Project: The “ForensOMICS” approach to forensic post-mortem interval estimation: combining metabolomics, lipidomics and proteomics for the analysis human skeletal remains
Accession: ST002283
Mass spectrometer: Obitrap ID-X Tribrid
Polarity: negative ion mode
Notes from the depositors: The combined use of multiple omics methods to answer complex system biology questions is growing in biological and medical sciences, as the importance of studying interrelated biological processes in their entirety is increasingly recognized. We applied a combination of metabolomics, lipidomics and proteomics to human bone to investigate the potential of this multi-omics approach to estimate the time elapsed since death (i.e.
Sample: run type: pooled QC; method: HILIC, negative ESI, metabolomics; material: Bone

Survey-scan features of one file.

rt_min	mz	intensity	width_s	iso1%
3.69	593.420	5.2e4	18	-
3.69	1187.960	4.8e4	7	-
3.69	591.461	4.5e4	16	-
3.70	853.637	4.7e4	17	-
3.70	684.468	4.5e4	18	-
3.71	559.471	6.6e4	22	-
3.71	638.498	4.7e4	7	-
3.71	592.431	4.6e4	7	-
3.71	593.432	4.5e4	12	-
3.72	955.189	1.4e5	5	79
3.72	821.610	1.2e5	29	-
3.72	851.621	6.5e4	29	-
3.72	553.481	5.6e4	7	46
3.72	1071.166	4.5e4	5	-
3.73	403.304	5.7e4	6	-
3.74	534.487	1.2e5	9	33
3.76	1052.624	1.1e5	7	-
3.76	577.445	1.0e5	5	-
3.76	822.614	7.3e4	21	-
3.76	879.653	5.6e4	20	-
3.76	665.461	4.3e4	26	54
3.77	1035.634	1.3e5	6	58
3.77	1149.611	5.6e4	7	65
3.78	535.471	7.0e4	6	41
3.79	847.627	7.2e4	19	-
3.82	380.294	1.8e5	5	26
3.82	685.465	1.2e5	7	-
3.82	712.485	5.2e4	5	-
3.83	695.495	2.1e5	7	51
3.83	451.341	1.6e5	5	27
3.83	723.527	1.5e5	6	41
3.83	505.330	1.0e5	5	37
3.83	693.492	9.3e4	18	-
3.83	1025.746	9.0e4	9	-
3.83	809.472	7.9e4	5	60
3.83	999.731	7.3e4	8	67
3.83	629.497	7.3e4	6	32
3.83	713.494	5.3e4	6	-
3.84	547.435	1.2e5	7	-
3.84	686.465	9.0e4	5	-
3.84	687.465	6.6e4	7	37
3.84	643.453	5.0e4	20	-
3.85	796.531	5.0e4	12	52
3.86	867.616	6.1e4	19	-
3.86	1015.720	4.3e4	14	56
3.87	1026.750	4.6e4	9	56
3.88	1083.634	6.2e4	6	74
3.88	753.546	4.8e4	6	-
3.89	726.500	2.1e5	8	-
3.89	777.497	1.3e5	6	60
3.89	1073.606	1.1e5	6	75
3.89	648.486	4.8e4	8	51
3.90	398.304	1.0e5	7	33
3.90	748.520	6.9e4	6	-
3.90	691.477	5.0e4	19	-
3.91	566.246	1.2e5	6	42
3.91	560.502	1.1e5	7	47
3.91	513.347	1.0e5	6	36
3.91	576.341	4.6e4	6	32
3.92	452.268	1.5e5	5	25
3.92	442.240	8.5e4	6	32
3.92	715.625	5.3e4	15	-
3.92	469.259	2.1e5	6	26
3.92	727.499	1.1e5	9	-
3.92	1051.619	7.9e4	15	-
3.92	857.597	5.0e4	17	-
3.93	849.501	1.4e5	5	-
3.93	1050.653	1.0e5	6	-
3.93	1026.588	9.6e4	5	65
3.93	905.705	8.5e4	45	69
3.93	1053.615	8.2e4	8	-
3.93	835.625	8.1e4	23	67
3.93	752.515	7.6e4	6	45
3.93	1163.627	6.7e4	6	82
3.93	441.357	5.4e4	4	-
3.93	849.642	4.6e4	6	63
3.94	989.607	5.6e4	5	-
3.96	621.507	2.1e5	15	49
3.96	725.496	1.8e5	7	-
3.96	1025.585	1.4e5	6	-
3.96	1061.631	1.4e5	6	75
3.96	1049.650	1.4e5	6	-
3.96	850.504	6.9e4	6	36
3.96	803.513	6.5e4	6	49
3.96	501.347	6.4e4	5	29
3.96	841.601	5.6e4	15	-
3.96	696.510	4.6e4	8	-
3.97	573.450	1.8e5	8	-
3.97	715.123	1.0e5	6	-
3.97	1066.640	9.0e4	8	65
3.97	716.124	7.6e4	5	64
3.99	924.219	4.9e4	4	56
4.00	588.895	8.8e4	166	-
4.00	394.273	8.7e4	5	35
4.02	751.570	1.4e5	9	46
4.02	861.642	5.3e4	11	75
4.03	586.446	7.4e4	7	51
4.04	423.310	1.3e5	5	29
4.04	767.562	7.0e4	12	-
4.04	604.459	6.7e4	7	34
